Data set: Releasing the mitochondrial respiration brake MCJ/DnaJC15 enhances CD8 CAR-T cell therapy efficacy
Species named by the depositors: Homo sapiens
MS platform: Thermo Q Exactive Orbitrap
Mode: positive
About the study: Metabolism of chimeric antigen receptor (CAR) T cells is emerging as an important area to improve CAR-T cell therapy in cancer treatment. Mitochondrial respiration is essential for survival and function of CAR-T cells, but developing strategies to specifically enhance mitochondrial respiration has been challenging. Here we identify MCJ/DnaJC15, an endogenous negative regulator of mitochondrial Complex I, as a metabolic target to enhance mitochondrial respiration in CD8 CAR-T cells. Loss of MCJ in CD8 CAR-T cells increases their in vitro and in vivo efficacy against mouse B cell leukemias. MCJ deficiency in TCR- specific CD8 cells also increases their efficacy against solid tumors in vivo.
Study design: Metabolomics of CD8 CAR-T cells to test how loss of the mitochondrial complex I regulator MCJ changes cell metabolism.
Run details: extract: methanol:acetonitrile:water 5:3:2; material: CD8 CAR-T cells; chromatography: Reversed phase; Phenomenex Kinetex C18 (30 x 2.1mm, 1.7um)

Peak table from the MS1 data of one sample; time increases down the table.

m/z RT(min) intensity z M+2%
251.127 0.59 2.8e4 - -
215.126 0.59 2.8e4 - -
86.096 0.59 2.8e4 - -
97.040 0.59 2.8e4 - -
130.123 0.59 2.7e4 - -
96.961 0.59 2.7e4 - -
268.063 0.60 9.8e4 - -
242.175 0.60 9.6e4 - -
123.080 0.60 9.5e4 - -
185.024 0.60 7.1e4 - -
257.222 0.60 6.3e4 - -
327.217 0.60 5.3e4 - -
195.088 0.60 3.7e4 - -
348.238 0.60 3.5e4 - -
123.092 0.60 3.2e4 - -
279.180 0.61 7.2e4 - -
199.133 0.61 4.4e4 - -
318.228 0.61 4.2e4 - -
206.190 0.61 3.9e4 - -
392.265 0.61 3.9e4 - -
550.162 0.61 3.9e4 - -
99.531 0.61 2.9e4 - -
241.143 0.61 2.7e4 - -
181.159 0.61 1.2e5 - -
167.999 0.61 7.1e4 - -
181.122 0.61 6.9e4 - -
346.223 0.61 5.3e4 - -
227.164 0.61 4.4e4 - -
165.128 0.61 4.4e4 - -
152.071 0.61 4.0e4 - -
129.959 0.61 3.2e4 - -
212.946 0.61 2.6e4 - -
450.342 0.62 1.4e5 - -
202.217 0.62 1.3e5 - -
387.274 0.62 1.2e5 - -
687.216 0.62 8.4e4 1 -
369.264 0.62 7.4e4 - -
126.956 0.62 4.5e4 - -
163.112 0.62 3.3e4 - -
159.117 0.62 2.8e4 - -
164.107 0.62 2.6e4 - -
209.118 0.62 9.6e4 - -
484.190 0.62 8.4e4 - -
390.248 0.62 7.6e4 - -
334.222 0.62 6.7e4 - -
122.547 0.62 6.2e4 - -
464.284 0.62 5.9e4 - -
227.201 0.62 5.5e4 - -
237.149 0.62 5.3e4 - -
144.138 0.62 4.7e4 - -
90.091 0.62 3.9e4 - -
300.217 0.62 3.9e4 - -
286.201 0.62 3.9e4 - -
221.154 0.62 3.8e4 - -
97.065 0.62 3.7e4 - -
374.254 0.62 3.3e4 - -
253.972 0.62 3.2e4 - -
341.029 0.62 2.4e4 - -
328.915 0.63 1.5e5 - -
186.981 0.63 1.1e5 - -
209.154 0.63 1.0e5 - -
258.206 0.63 9.8e4 - -
110.522 0.63 9.7e4 - -
236.163 0.63 9.6e4 - -
179.014 0.63 9.4e4 - -
227.010 0.63 9.2e4 - -
201.991 0.63 8.5e4 - -
362.217 0.63 8.2e4 - -
111.092 0.63 7.8e4 - -
197.154 0.63 7.6e4 - -
109.022 0.63 7.1e4 - -
216.923 0.63 6.3e4 - -
215.164 0.63 5.5e4 - -
194.022 0.63 5.5e4 - -
157.006 0.63 5.5e4 - -
179.143 0.63 5.4e4 - -
164.067 0.63 5.3e4 - -
161.133 0.63 5.2e4 - -
318.887 0.63 4.7e4 - -
113.071 0.63 4.4e4 - -
209.946 0.63 4.2e4 - -
211.988 0.63 4.2e4 - -
448.290 0.63 4.2e4 - -
192.062 0.63 4.2e4 - -
420.259 0.63 4.0e4 - -
239.164 0.63 4.0e4 - -
222.017 0.63 3.9e4 - -
344.243 0.63 3.9e4 - -
173.078 0.63 3.8e4 - -
330.227 0.63 3.5e4 - -
128.107 0.63 3.3e4 - -
136.112 0.63 3.0e4 - -
206.058 0.63 3.0e4 - -
215.011 0.63 2.9e4 - -
242.022 0.63 2.9e4 - -
372.238 0.63 2.5e4 - -
153.011 0.64 1.3e5 - -
195.138 0.64 1.1e5 - -
127.967 0.64 8.6e4 - -
130.533 0.64 5.3e4 - -
167.982 0.64 4.7e4 - -
404.264 0.64 4.4e4 - -
226.952 0.64 3.4e4 - -
124.039 0.64 3.4e4 - -
251.164 0.64 3.1e4 - -
234.170 0.64 3.0e4 - -
313.237 0.64 1.5e5 - -
277.216 0.64 1.0e5 - -
210.185 0.64 9.9e4 - -
364.233 0.64 7.1e4 - -
253.180 0.64 3.5e4 - -
238.027 0.64 3.4e4 - -
121.101 0.64 3.4e4 - -
316.248 0.64 3.2e4 - -
765.547 0.64 3.1e4 - -
269.175 0.64 3.1e4 - -
866.587 0.64 3.0e4 - -
254.211 0.65 1.4e5 - -
213.147 0.65 1.3e5 - -
836.543 0.65 9.5e4 - -
95.085 0.65 9.2e4 - -
272.222 0.65 8.7e4 - -
408.259 0.65 7.3e4 - -
133.101 0.65 6.0e4 - -
137.096 0.65 4.9e4 - -
147.117 0.65 4.3e4 - -
911.561 0.65 4.1e4 - -
462.306 0.65 4.0e4 - -
372.275 0.65 3.9e4 - -
299.044 0.65 3.8e4 - -
882.606 0.65 3.8e4 - -
147.984 0.65 3.6e4 - -
123.117 0.65 3.5e4 - -
234.097 0.65 3.5e4 - -
251.200 0.65 3.0e4 - -
414.300 0.66 1.5e5 - -
432.311 0.66 1.2e5 - -
450.321 0.66 6.8e4 - -
269.211 0.66 4.1e4 - -
429.191 0.66 4.0e4 - -
192.138 0.66 1.4e5 - -
198.185 0.67 1.4e5 - -
255.159 0.67 6.4e4 - -
87.838 0.67 4.4e4 - -
124.956 0.67 3.3e4 - -
111.519 0.67 1.6e5 - -
268.263 0.67 1.3e5 - -
181.988 0.67 1.1e5 - -
225.149 0.67 9.8e4 - -
322.259 0.67 7.9e4 - -
297.133 0.67 7.7e4 - -
247.166 0.67 6.7e4 - -
153.993 0.67 6.2e4 - -
299.184 0.67 5.1e4 - -
165.983 0.67 4.9e4 - -
844.480 0.67 3.9e4 - -
267.196 0.67 3.6e4 - -
309.205 0.67 2.9e4 - -
631.561 0.67 2.8e4 - -
446.311 0.68 1.2e5 - -
476.265 0.68 6.2e4 - -
112.018 0.68 6.1e4 - -
131.534 0.68 4.8e4 - -
261.185 0.68 2.5e4 - -
258.279 0.69 1.4e5 - -
906.606 0.69 1.3e5 1 -
816.574 0.69 1.2e5 1 -
653.551 0.69 1.1e5 1 -
124.087 0.69 1.0e5 - -
837.547 0.69 8.3e4 - -
720.590 0.69 8.0e4 - -
880.591 0.69 7.8e4 - -
241.102 0.69 6.1e4 - -
526.314 0.69 5.3e4 - -
397.325 0.69 4.9e4 - -
784.510 0.69 4.5e4 - -
228.008 0.69 4.5e4 - -
341.305 0.69 4.4e4 - -
339.290 0.69 4.0e4 - -
234.928 0.69 4.0e4 - -
182.012 0.69 3.9e4 - -
810.526 0.69 3.7e4 - -
239.149 0.69 3.1e4 - -
463.364 0.69 1.5e5 - -
904.591 0.69 1.5e5 1 -
133.065 0.69 1.4e5 - -
604.538 0.69 1.1e5 - -
474.284 0.69 1.1e5 - -
887.564 0.69 1.0e5 1 -
889.580 0.69 1.0e5 - -
143.981 0.69 7.6e4 - -
776.544 0.69 7.5e4 - -
504.277 0.69 7.4e4 - -
863.562 0.69 6.3e4 1 -
746.570 0.69 6.1e4 - -
862.557 0.69 5.8e4 - -
909.546 0.69 5.4e4 - -
885.546 0.69 5.1e4 - -
150.996 0.69 4.9e4 - -
787.668 0.69 4.9e4 - -
87.622 0.69 4.6e4 - -
655.566 0.69 4.6e4 - -
279.232 0.69 4.0e4 - -
237.185 0.69 3.9e4 - -
256.227 0.70 1.6e5 - -
101.071 0.70 1.5e5 - -
107.085 0.70 1.2e5 - -
786.600 0.70 8.1e4 - -
103.955 0.70 7.4e4 - -
139.123 0.70 6.8e4 - -
772.621 0.70 6.6e4 1 -
860.541 0.70 6.4e4 - -
97.076 0.70 5.1e4 - -
804.575 0.70 4.2e4 - -
140.991 0.70 3.4e4 - -
852.575 0.70 3.4e4 - -
297.076 0.70 1.5e5 - -
478.293 0.70 1.5e5 - -
811.669 0.70 9.8e4 1 -
774.600 0.70 5.0e4 - -
358.295 0.70 4.0e4 - -
760.585 0.71 1.5e5 1 -
815.692 0.71 7.9e4 - -
406.244 0.71 7.3e4 - -
184.073 0.71 7.3e4 - -
227.010 0.71 4.3e4 - -
378.213 0.71 3.1e4 - -
100.011 0.71 3.0e4 - -
109.522 0.71 2.6e4 - -
209.946 0.71 2.3e4 - -
782.606 0.71 2.3e4 - -
136.076 0.71 2.2e4 - -
195.138 0.71 1.9e4 - -
242.022 0.71 1.9e4 - -
311.222 0.71 1.8e4 - -
170.981 0.71 1.8e4 - -
354.932 0.71 1.7e4 - -
298.347 0.72 1.4e5 - -
198.185 0.72 3.3e4 - -
227.201 0.72 2.7e4 - -
149.060 0.72 5.8e4 - -
465.344 0.73 1.3e5 - -
332.331 0.73 9.6e4 1 -
223.064 0.73 5.0e4 - -
330.264 0.73 4.2e4 - -
280.264 0.73 3.9e4 - -
302.233 0.73 2.4e4 - -
546.356 0.74 2.5e4 - -
496.340 0.75 6.5e4 1 -
200.201 0.75 5.7e4 - -
110.522 0.75 3.5e4 - -
296.259 0.75 3.5e4 - -
326.378 0.75 2.7e4 - -
522.356 0.76 8.7e4 - -
235.169 0.76 7.4e4 - -
284.331 0.76 5.0e4 - -
504.360 0.76 4.6e4 - -
342.301 0.76 1.4e4 - -
270.315 0.76 1.3e4 - -
888.538 0.76 1.2e4 - -
282.279 0.76 1.2e4 - -
368.425 0.76 1.2e4 - -
183.024 0.76 9.8e3 - -
731.577 0.76 9.3e3 - -
338.342 0.77 7.7e4 1 -
444.332 0.77 7.5e4 - -
153.139 0.77 6.0e4 - -
396.332 0.77 3.8e4 - -
440.358 0.77 3.5e4 - -
380.337 0.77 2.0e4 - -
183.986 0.77 7.1e3 - -
324.217 0.78 1.1e5 - -
190.050 0.78 9.7e4 - -
121.028 0.78 4.7e4 - -
336.311 0.78 4.3e4 - -
291.253 0.78 4.2e4 - -
297.083 0.78 2.8e4 - -
153.114 0.78 2.5e4 - -
87.092 0.78 2.4e4 - -
128.118 0.78 1.8e4 - -
155.129 0.78 1.6e4 - -
371.102 0.78 1.6e4 - -
152.118 0.78 9.8e3 - -
205.086 0.79 1.4e5 - -
223.097 0.79 4.4e4 - -
624.443 0.80 8.4e3 - -
137.082 0.81 7.9e4 - -
637.494 0.81 6.2e4 - -
154.098 0.81 5.3e4 - -
152.082 0.81 4.9e4 - -
110.071 0.81 4.2e4 - -
138.066 0.81 3.8e4 - -
126.103 0.81 3.1e4 - -
136.087 0.81 3.1e4 - -
153.090 0.81 2.6e4 - -
378.321 0.81 2.5e4 - -
117.066 0.81 2.4e4 - -
120.056 0.81 1.9e4 - -
135.079 0.81 1.5e4 - -
160.074 0.81 1.5e4 - -
218.104 0.81 1.3e4 - -
141.079 0.81 1.0e4 - -
167.129 0.81 9.7e3 - -
159.077 0.81 7.6e3 - -
122.071 0.81 9.8e4 - -
238.130 0.81 7.0e4 - -
99.055 0.81 6.7e4 - -
163.098 0.81 6.6e4 - -
197.103 0.81 5.3e4 - -
113.071 0.81 5.0e4 - -
85.040 0.81 4.4e4 - -
166.098 0.81 3.8e4 - -
161.082 0.81 3.3e4 - -
124.051 0.81 2.1e4 - -
156.077 0.81 2.0e4 - -
195.088 0.81 1.8e4 - -
176.106 0.81 1.6e4 - -
178.109 0.81 1.5e4 - -
175.098 0.81 1.5e4 - -
150.066 0.81 1.4e4 - -
149.082 0.81 1.3e4 - -
139.074 0.81 1.3e4 - -
177.077 0.81 1.2e4 - -
121.063 0.81 1.0e4 - -
200.093 0.81 9.7e3 - -
193.109 0.81 9.2e3 - -
155.093 0.81 8.7e3 - -
196.119 0.81 8.6e3 - -
164.082 0.81 8.5e3 - -
131.082 0.81 8.4e3 - -
135.067 0.81 8.3e3 - -
167.093 0.81 8.3e3 - -
171.100 0.81 8.2e3 - -
202.109 0.81 7.2e3 - -
96.056 0.81 7.0e3 - -
180.101 0.81 6.7e3 - -
732.548 0.82 6.6e4 - -
492.364 0.82 3.7e4 - -
514.377 0.82 2.7e4 2 -
536.390 0.82 2.2e4 2 -
558.402 0.82 2.1e4 - -
580.416 0.82 1.7e4 - -
205.109 0.82 9.1e3 - -
556.442 0.83 1.4e5 - -
600.468 0.83 1.1e5 - -
644.495 0.83 6.7e4 - -
144.975 0.83 3.5e4 - -
223.064 0.83 2.4e4 - -
371.101 0.83 2.0e4 - -
297.083 0.83 1.7e4 - -
177.113 0.83 8.3e3 - -
380.337 0.84 1.5e5 - -
429.319 0.84 7.5e4 - -
445.292 0.84 7.0e4 - -
341.266 0.84 6.5e4 - -
401.266 0.84 6.3e4 - -
489.319 0.84 5.9e4 - -
319.284 0.84 5.3e4 - -
357.240 0.84 4.1e4 - -
746.565 0.84 3.9e4 1 -
336.311 0.84 3.8e4 - -
151.097 0.84 3.3e4 - -
408.368 0.84 3.2e4 - -
470.351 0.84 2.9e4 2 -
165.077 0.84 2.8e4 - -
452.394 0.84 2.5e4 - -
834.615 0.84 1.7e4 - -
790.589 0.84 1.6e4 - -
175.087 0.84 1.5e4 - -
228.232 0.84 1.3e4 - -
638.572 0.84 1.3e4 - -
159.092 0.85 1.4e5 - -
122.924 0.85 1.3e5 - -
95.060 0.85 1.3e5 - -
111.092 0.85 1.1e5 - -
109.076 0.85 9.4e4 - -
86.096 0.85 7.6e4 - -
112.087 0.85 7.2e4 - -
233.079 0.85 7.0e4 - -
156.042 0.85 6.8e4 - -
658.510 0.85 5.7e4 1 -
614.484 0.85 5.0e4 - -
112.896 0.85 5.0e4 - -
702.536 0.85 5.0e4 - -
115.087 0.85 3.9e4 - -
168.933 0.85 3.9e4 - -
152.959 0.85 3.2e4 - -
174.938 0.85 3.2e4 - -
121.076 0.85 3.0e4 - -
141.139 0.85 3.0e4 - -
146.118 0.85 2.6e4 - -
108.081 0.85 2.4e4 - -
297.240 0.85 2.4e4 - -
155.118 0.85 2.1e4 - -
170.949 0.85 1.8e4 - -
314.184 0.85 1.7e4 - -
146.071 0.85 1.6e4 - -
591.387 0.85 1.4e4 - -
110.060 0.85 9.7e3 - -
155.082 0.85 7.2e3 - -
